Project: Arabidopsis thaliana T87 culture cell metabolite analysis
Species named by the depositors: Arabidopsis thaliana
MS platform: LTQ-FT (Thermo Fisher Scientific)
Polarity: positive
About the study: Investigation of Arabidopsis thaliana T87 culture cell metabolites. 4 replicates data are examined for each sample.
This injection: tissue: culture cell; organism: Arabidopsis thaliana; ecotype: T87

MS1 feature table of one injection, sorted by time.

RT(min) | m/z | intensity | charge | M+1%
20.20 | 1277.605 | 2.4e4 | - | -
20.20 | 1249.146 | 2.2e4 | 1 | 63
20.20 | 271.188 | 1.2e4 | - | -
20.20 | 428.169 | 7.5e3 | - | -
20.20 | 609.278 | 7.3e3 | - | -
20.22 | 1249.433 | 5.2e4 | - | -
20.22 | 1066.014 | 4.7e4 | - | -
20.22 | 853.610 | 4.5e4 | - | -
20.22 | 1249.863 | 3.1e4 | - | -
20.22 | 1065.888 | 2.4e4 | - | -
20.22 | 1220.875 | 2.3e4 | - | -
20.22 | 1250.001 | 1.8e4 | - | -
20.22 | 1277.034 | 1.8e4 | - | -
20.22 | 775.557 | 1.6e4 | - | -
20.22 | 435.133 | 1.2e4 | - | -
20.22 | 609.374 | 1.1e4 | - | -
20.22 | 609.284 | 1.1e4 | - | -
20.22 | 533.069 | 9.4e3 | - | -
20.22 | 1421.766 | 9.2e3 | - | -
20.22 | 406.291 | 8.7e3 | - | -
20.23 | 948.346 | 5.2e4 | - | -
20.23 | 853.211 | 4.8e4 | 2 | 69
20.23 | 1249.577 | 4.3e4 | - | -
20.23 | 1422.020 | 3.8e4 | - | -
20.23 | 609.365 | 3.5e4 | - | -
20.23 | 853.411 | 3.4e4 | - | -
20.23 | 1277.465 | 3.3e4 | 1 | 102
20.23 | 609.221 | 2.7e4 | - | -
20.23 | 1224.150 | 2.7e4 | - | -
20.23 | 1068.640 | 2.6e4 | - | -
20.23 | 417.103 | 2.0e4 | - | -
20.23 | 533.319 | 1.8e4 | - | -
20.23 | 947.976 | 1.6e4 | - | -
20.23 | 1224.295 | 1.6e4 | - | -
20.23 | 609.427 | 9.1e3 | - | -
20.25 | 947.788 | 4.4e4 | 3 | 147
20.25 | 609.293 | 3.3e4 | - | -
20.25 | 776.013 | 3.2e4 | - | -
20.25 | 533.257 | 2.9e4 | - | -
20.25 | 1221.015 | 2.7e4 | - | -
20.25 | 947.678 | 2.6e4 | - | -
20.25 | 1093.504 | 2.0e4 | - | -
20.25 | 1277.178 | 2.0e4 | - | -
20.25 | 1068.263 | 1.9e4 | - | -
20.25 | 1223.865 | 1.9e4 | - | -
20.25 | 1221.300 | 1.8e4 | - | -
20.25 | 609.508 | 1.8e4 | - | -
20.25 | 1093.380 | 1.8e4 | - | -
20.25 | 853.812 | 1.8e4 | - | -
20.25 | 533.445 | 1.7e4 | - | -
20.25 | 1071.131 | 1.4e4 | - | -
20.25 | 1068.889 | 1.3e4 | - | -
20.25 | 533.383 | 1.2e4 | - | -
20.25 | 609.302 | 9.9e3 | - | -
20.25 | 609.080 | 9.4e3 | 3 | 78
20.25 | 406.195 | 7.7e3 | - | -
20.26 | 1421.188 | 4.4e4 | 2 | 209
20.26 | 1278.316 | 4.3e4 | - | -
20.26 | 1277.884 | 4.0e4 | - | -
20.26 | 1224.008 | 3.5e4 | - | -
20.26 | 1422.358 | 3.3e4 | - | -
20.26 | 1277.745 | 3.2e4 | - | -
20.26 | 609.436 | 2.5e4 | - | -
20.26 | 1071.005 | 2.5e4 | - | -
20.26 | 533.194 | 2.0e4 | - | -
20.26 | 1221.445 | 1.9e4 | - | -
20.26 | 439.085 | 1.9e4 | - | -
20.26 | 609.580 | 1.9e4 | - | -
20.26 | 533.131 | 1.8e4 | - | -
20.26 | 1218.235 | 1.3e4 | 1 | 82
20.26 | 609.446 | 1.0e4 | - | -
20.26 | 434.122 | 8.3e3 | - | -
20.26 | 609.160 | 8.1e3 | 3 | 83
20.28 | 1219.446 | 4.8e4 | - | -
20.28 | 434.130 | 4.5e4 | - | -
20.28 | 853.110 | 3.3e4 | - | -
20.28 | 609.150 | 2.0e4 | - | -
20.28 | 609.207 | 8.7e3 | - | -
20.28 | 609.211 | 7.5e3 | - | -
20.29 | 1218.018 | 1.6e4 | - | -
20.31 | 985.086 | 3.5e4 | - | -
20.32 | 670.272 | 4.0e4 | 1 | 25
20.32 | 984.883 | 3.8e4 | - | -
20.32 | 985.488 | 1.3e4 | - | -
20.34 | 820.572 | 3.8e4 | 3 | 117
20.34 | 820.406 | 3.4e4 | 3 | 143
20.34 | 984.287 | 1.9e4 | 1 | 86
20.34 | 271.188 | 1.1e4 | - | -
20.34 | 223.448 | 8.2e3 | - | -
20.35 | 249.206 | 3.9e4 | - | -
20.35 | 984.685 | 3.1e4 | - | -
20.37 | 984.483 | 2.3e4 | - | -
20.39 | 401.479 | 1.5e4 | - | -
20.40 | 401.228 | 1.9e4 | - | -
20.43 | 798.253 | 8.1e3 | - | -
20.46 | 266.232 | 2.0e4 | - | -
20.46 | 425.070 | 1.9e4 | - | -
20.46 | 391.284 | 9.4e3 | - | -
20.48 | 1166.268 | 4.3e4 | - | -
20.48 | 1165.696 | 3.3e4 | - | -
20.49 | 1165.981 | 5.3e4 | - | -
20.49 | 249.207 | 1.4e4 | - | -
20.51 | 1149.549 | 1.9e4 | - | -
20.51 | 1359.817 | 1.9e4 | 3 | 132
20.51 | 1149.692 | 1.9e4 | - | -
20.51 | 1341.144 | 1.8e4 | - | -
20.51 | 1361.149 | 9.4e3 | - | -
20.51 | 1149.977 | 8.7e3 | - | -
20.52 | 1165.838 | 3.9e4 | 1 | 32
20.52 | 1359.979 | 2.5e4 | 3 | 159
20.52 | 1166.697 | 2.2e4 | - | -
20.54 | 1166.411 | 4.1e4 | - | -
20.54 | 1166.556 | 3.2e4 | - | -
20.54 | 1360.815 | 1.6e4 | - | -
20.54 | 420.107 | 6.8e3 | - | -
20.56 | 223.452 | 5.1e3 | - | -
20.59 | 420.114 | 4.0e4 | - | -
20.60 | 403.088 | 1.5e4 | - | -
20.60 | 420.107 | 8.1e3 | - | -
20.62 | 448.145 | 1.0e4 | - | -
20.65 | 705.238 | 1.9e4 | - | -
20.65 | 640.229 | 6.6e3 | - | -
20.66 | 700.282 | 4.7e4 | 1 | 38
20.66 | 252.217 | 2.8e4 | - | -
20.66 | 271.187 | 9.5e3 | - | -
20.66 | 436.342 | 8.1e3 | - | -
20.66 | 250.209 | 6.2e3 | - | -
20.70 | 675.228 | 5.9e3 | - | -
20.71 | 266.232 | 1.6e4 | - | -
20.71 | 564.360 | 1.4e4 | - | -
20.71 | 223.450 | 7.0e3 | - | -
20.77 | 823.241 | 2.2e4 | - | -
20.77 | 556.239 | 2.1e4 | - | -
20.77 | 823.076 | 1.8e4 | - | -
20.82 | 786.283 | 2.9e4 | 1 | 45
20.82 | 381.603 | 1.3e4 | - | -
20.82 | 825.179 | 1.0e4 | - | -
20.82 | 207.159 | 8.1e3 | - | -
20.82 | 223.452 | 7.3e3 | - | -
20.84 | 370.609 | 4.1e4 | 2 | 74
20.84 | 370.616 | 3.8e4 | 2 | 41
20.84 | 760.198 | 2.3e4 | - | -
20.84 | 460.312 | 1.8e4 | - | -
20.84 | 247.076 | 1.8e4 | 3 | 30
20.84 | 247.078 | 1.6e4 | 3 | 34
20.84 | 247.075 | 1.6e4 | 3 | 34
20.84 | 887.282 | 1.6e4 | - | -
20.84 | 371.108 | 1.2e4 | - | -
20.84 | 247.072 | 1.0e4 | - | -
20.85 | 370.607 | 2.9e4 | 2 | 48
20.85 | 595.167 | 2.5e4 | - | -
20.85 | 999.141 | 2.2e4 | - | -
20.85 | 1124.036 | 2.0e4 | - | -
20.85 | 247.074 | 2.0e4 | 3 | 47
20.85 | 999.029 | 1.7e4 | - | -
20.85 | 763.183 | 1.5e4 | - | -
20.85 | 779.180 | 1.3e4 | - | -
20.85 | 432.281 | 1.3e4 | - | -
20.87 | 899.430 | 1.5e4 | - | -
20.88 | 817.571 | 1.3e4 | - | -
20.90 | 252.217 | 2.6e4 | - | -
20.90 | 1123.786 | 2.2e4 | - | -
20.90 | 1123.909 | 1.9e4 | - | -
20.91 | 898.371 | 2.9e4 | 1 | 44
20.91 | 915.160 | 1.4e4 | - | -
20.91 | 271.188 | 1.3e4 | - | -
20.91 | 903.325 | 1.3e4 | - | -
20.91 | 752.314 | 7.1e3 | - | -
20.94 | 899.329 | 1.3e4 | - | -
20.96 | 207.159 | 9.8e3 | - | -
20.99 | 705.237 | 3.3e4 | - | -
20.99 | 742.350 | 2.4e4 | - | -
20.99 | 742.184 | 2.2e4 | - | -
21.00 | 503.192 | 2.5e4 | - | -
21.00 | 295.267 | 1.7e4 | - | -
21.00 | 271.188 | 1.4e4 | - | -
21.02 | 280.080 | 1.0e4 | - | -
21.02 | 700.262 | 7.4e3 | - | -
21.04 | 250.209 | 6.9e3 | - | -
21.07 | 377.146 | 1.9e4 | - | -
21.07 | 354.064 | 1.1e4 | - | -
21.08 | 223.451 | 8.6e3 | - | -
21.08 | 556.226 | 5.3e3 | - | -
21.10 | 521.202 | 2.3e4 | - | -
21.11 | 556.240 | 2.4e4 | - | -
21.11 | 561.195 | 1.4e4 | - | -
21.16 | 294.267 | 1.1e4 | - | -
21.19 | 570.219 | 3.6e4 | - | -
21.19 | 575.175 | 1.7e4 | - | -
21.19 | 609.219 | 1.1e4 | - | -
21.19 | 373.128 | 6.9e3 | - | -
21.21 | 788.299 | 2.8e4 | 1 | 36
21.21 | 542.245 | 8.7e3 | - | -
21.22 | 639.347 | 3.0e4 | 1 | 28
21.24 | 661.329 | 2.7e4 | 1 | 31
21.24 | 714.262 | 2.4e4 | - | -
21.24 | 719.217 | 9.9e3 | - | -
21.30 | 391.285 | 7.6e3 | - | -
21.35 | 438.745 | 1.1e4 | - | -
21.36 | 252.217 | 2.5e4 | - | -
21.38 | 271.188 | 1.4e4 | - | -
21.38 | 820.267 | 1.1e4 | - | -
21.38 | 436.342 | 7.9e3 | - | -
21.41 | 570.219 | 4.1e4 | 1 | 31
21.41 | 373.129 | 1.3e4 | - | -
21.42 | 519.198 | 9.8e3 | - | -
21.44 | 391.284 | 5.5e3 | - | -
21.46 | 521.203 | 2.2e4 | - | -
21.50 | 271.188 | 1.5e4 | - | -
21.50 | 404.155 | 1.1e4 | - | -
21.50 | 476.307 | 8.3e3 | - | -
21.50 | 561.195 | 8.3e3 | - | -
21.52 | 556.240 | 1.9e4 | - | -
21.52 | 714.262 | 1.9e4 | - | -
21.52 | 504.338 | 8.4e3 | - | -
21.53 | 295.267 | 1.8e4 | - | -
21.55 | 266.232 | 2.4e4 | - | -
21.55 | 665.245 | 1.0e4 | - | -
21.61 | 266.232 | 1.9e4 | - | -
21.63 | 705.238 | 2.4e4 | 1 | 28
21.64 | 700.261 | 7.6e3 | - | -
21.72 | 373.128 | 1.2e4 | - | -
21.73 | 1241.932 | 4.2e4 | - | -
21.73 | 1065.512 | 3.0e4 | - | -
21.73 | 757.220 | 2.3e4 | - | -
21.73 | 223.451 | 8.5e3 | - | -
21.75 | 1241.763 | 3.1e4 | 2 | 118
21.75 | 932.573 | 1.6e4 | - | -
21.75 | 691.394 | 1.5e4 | - | -
21.77 | 373.129 | 2.1e4 | - | -
21.78 | 931.697 | 3.8e4 | 2 | 93
21.78 | 931.444 | 2.6e4 | 2 | 169
21.78 | 535.181 | 8.9e3 | - | -
21.78 | 532.470 | 8.4e3 | - | -
21.81 | 1242.098 | 3.5e4 | - | -
21.81 | 1064.367 | 3.5e4 | - | -
21.81 | 575.175 | 2.7e4 | - | -
21.81 | 1241.596 | 1.4e4 | - | -
21.83 | 1065.368 | 4.5e4 | - | -
21.83 | 931.572 | 3.9e4 | - | -
21.83 | 932.325 | 2.0e4 | - | -
21.83 | 1064.751 | 1.3e4 | - | -
21.83 | 532.398 | 1.1e4 | - | -
21.83 | 532.327 | 8.1e3 | - | -
21.84 | 1065.225 | 5.3e4 | - | -
21.84 | 1242.598 | 2.1e4 | - | -
21.84 | 1242.433 | 1.7e4 | - | -
21.86 | 252.217 | 2.7e4 | - | -
21.86 | 249.207 | 1.9e4 | - | -
21.87 | 1241.763 | 2.8e4 | 1 | 43
21.87 | 697.863 | 1.9e4 | 2 | 82
21.92 | 480.169 | 2.1e4 | - | -
21.95 | 271.188 | 1.3e4 | - | -
21.97 | 266.232 | 2.2e4 | - | -
21.98 | 766.293 | 1.2e4 | - | -
21.98 | 846.707 | 1.0e4 | - | -
22.00 | 1067.344 | 1.7e4 | - | -
22.01 | 802.792 | 2.9e4 | 1 | 62
22.01 | 803.166 | 6.4e3 | - | -
22.03 | 803.394 | 4.5e4 | - | -
22.03 | 669.328 | 4.5e4 | 3 | 62
22.03 | 803.594 | 3.7e4 | - | -
22.03 | 537.601 | 2.9e4 | 3 | 69
22.03 | 669.830 | 2.7e4 | - | -
22.03 | 669.161 | 2.2e4 | 2 | 129
22.03 | 889.454 | 2.2e4 | - | -
22.03 | 1003.739 | 1.9e4 | - | -
22.03 | 700.282 | 1.4e4 | - | -
22.03 | 756.272 | 1.3e4 | - | -
22.03 | 805.895 | 1.3e4 | - | -
22.03 | 665.244 | 1.0e4 | - | -
22.04 | 669.496 | 5.3e4 | 2 | 42
22.04 | 889.118 | 3.0e4 | 2 | 88
22.04 | 1067.142 | 2.0e4 | - | -
22.04 | 889.787 | 1.0e4 | - | -
22.06 | 1003.486 | 2.0e4 | - | -
22.07 | 1066.940 | 2.4e4 | - | -
22.07 | 223.450 | 7.3e3 | - | -
22.09 | 266.232 | 2.1e4 | - | -
22.09 | 1066.743 | 1.5e4 | - | -
22.09 | 664.225 | 1.2e4 | - | -
22.11 | 889.285 | 3.2e4 | - | -
22.12 | 474.282 | 2.2e4 | 2 | 60
22.14 | 575.174 | 2.2e4 | - | -
22.15 | 252.217 | 2.9e4 | - | -
22.15 | 373.128 | 1.1e4 | - | -
22.17 | 666.234 | 1.1e4 | - | -
22.17 | 570.206 | 6.9e3 | - | -
22.18 | 570.219 | 4.7e4 | 1 | 37
22.18 | 828.418 | 1.7e4 | - | -
22.18 | 535.182 | 9.4e3 | - | -
22.20 | 828.133 | 3.0e4 | - | -
22.20 | 965.984 | 2.7e4 | - | -
22.20 | 266.233 | 1.9e4 | - | -
22.21 | 724.992 | 1.6e4 | - | -
22.21 | 535.181 | 1.0e4 | - | -
22.23 | 271.188 | 1.9e4 | - | -
22.23 | 480.169 | 1.7e4 | - | -
22.23 | 589.294 | 1.7e4 | - | -
22.23 | 965.817 | 9.3e3 | 2 | 173
22.24 | 828.274 | 2.3e4 | - | -
22.24 | 724.866 | 1.2e4 | - | -
22.24 | 681.278 | 9.3e3 | - | -
22.26 | 910.335 | 1.2e4 | - | -
22.26 | 207.159 | 6.5e3 | - | -
22.29 | 741.224 | 4.1e4 | - | -
22.29 | 786.283 | 2.0e4 | - | -
22.29 | 828.828 | 1.8e4 | - | -
22.31 | 690.859 | 1.6e4 | 3 | 80
22.31 | 829.030 | 1.2e4 | - | -
22.32 | 250.209 | 7.9e3 | - | -
22.34 | 871.877 | 2.3e4 | - | -
22.34 | 1016.356 | 1.5e4 | 3 | 269
22.35 | 871.591 | 3.6e4 | - | -
22.35 | 678.130 | 2.5e4 | - | -
22.37 | 871.451 | 4.0e4 | - | -
22.37 | 1016.523 | 3.5e4 | 2 | 85
22.37 | 762.894 | 2.8e4 | - | -
22.37 | 762.769 | 2.6e4 | - | -
22.37 | 1017.190 | 2.2e4 | - | -
22.37 | 678.241 | 1.6e4 | - | -
22.38 | 871.735 | 4.3e4 | - | -
22.38 | 1016.857 | 3.1e4 | - | -
22.38 | 871.306 | 3.1e4 | - | -
22.38 | 872.021 | 2.1e4 | - | -
22.40 | 294.265 | 4.7e4 | - | -
22.40 | 252.217 | 2.6e4 | - | -
22.40 | 1219.827 | 1.8e4 | - | -
22.41 | 664.226 | 1.2e4 | - | -
22.44 | 951.338 | 2.4e4 | - | -
22.44 | 266.232 | 2.0e4 | - | -
22.44 | 856.005 | 1.7e4 | 2 | 91
22.44 | 295.267 | 1.6e4 | - | -
22.46 | 856.304 | 2.8e4 | - | -
22.46 | 951.227 | 2.7e4 | - | -
22.46 | 1069.883 | 2.5e4 | - | -
22.46 | 778.460 | 1.7e4 | - | -
22.48 | 1222.865 | 2.9e4 | - | -
22.48 | 856.206 | 2.6e4 | - | -
22.48 | 827.903 | 2.5e4 | - | -
22.48 | 436.124 | 1.8e4 | - | -
22.48 | 1222.439 | 1.5e4 | - | -
22.48 | 554.824 | 1.3e4 | - | -
22.49 | 951.004 | 2.8e4 | - | -
22.49 | 1222.722 | 2.6e4 | - | -
22.49 | 1223.152 | 2.4e4 | - | -
22.49 | 827.653 | 2.0e4 | 2 | 68
22.49 | 271.188 | 1.8e4 | - | -
22.49 | 778.278 | 1.6e4 | - | -
22.49 | 1222.576 | 1.4e4 | - | -
22.49 | 207.159 | 7.3e3 | - | -
22.51 | 1070.007 | 2.4e4 | - | -
22.51 | 1223.007 | 2.1e4 | - | -
22.52 | 790.293 | 4.8e4 | 1 | 44
22.52 | 951.115 | 2.1e4 | - | -
22.52 | 1070.511 | 1.0e4 | - | -
22.55 | 295.267 | 1.4e4 | - | -
22.55 | 856.105 | 1.4e4 | - | -
22.55 | 535.181 | 8.7e3 | - | -
22.57 | 1070.257 | 2.3e4 | - | -
22.57 | 786.282 | 1.3e4 | - | -
22.58 | 778.552 | 2.3e4 | - | -
22.60 | 223.452 | 7.2e3 | - | -
22.65 | 271.188 | 1.3e4 | - | -
22.65 | 423.123 | 8.8e3 | - | -
22.65 | 391.285 | 8.3e3 | - | -
22.68 | 901.932 | 1.0e4 | - | -
22.72 | 266.232 | 2.1e4 | - | -
22.72 | 766.292 | 6.9e3 | - | -
22.77 | 885.316 | 1.2e4 | - | -
22.78 | 218.102 | 1.3e4 | - | -
22.80 | 297.579 | 1.3e4 | - | -
22.80 | 701.283 | 1.2e4 | - | -
22.82 | 880.360 | 4.5e4 | 1 | 45
22.82 | 1211.311 | 3.8e4 | 1 | 57
22.82 | 1189.327 | 2.3e4 | - | -
22.82 | 266.232 | 2.2e4 | - | -
22.82 | 297.586 | 1.8e4 | - | -
22.82 | 640.224 | 1.2e4 | - | -
22.82 | 790.267 | 6.6e3 | - | -
22.83 | 297.583 | 3.5e4 | 2 | 33
22.83 | 1273.386 | 2.2e4 | - | -
22.83 | 297.581 | 1.6e4 | 2 | 26
22.85 | 926.366 | 2.3e4 | 1 | 52
22.85 | 218.102 | 1.4e4 | - | -
22.86 | 517.171 | 1.7e4 | - | -
22.88 | 701.207 | 2.6e4 | - | -
22.88 | 252.217 | 2.6e4 | - | -
22.88 | 1152.514 | 1.6e4 | - | -
22.89 | 931.318 | 1.1e4 | - | -
22.92 | 249.208 | 1.6e4 | - | -
22.94 | 865.018 | 2.0e4 | - | -
22.94 | 271.188 | 1.4e4 | - | -
22.97 | 865.302 | 1.7e4 | - | -
22.97 | 295.267 | 1.7e4 | - | -
22.98 | 1182.388 | 2.6e4 | - | -
22.98 | 865.161 | 2.2e4 | - | -
22.98 | 391.284 | 8.4e3 | - | -
23.00 | 625.177 | 3.6e4 | 1 | 32
23.00 | 1034.586 | 2.4e4 | - | -
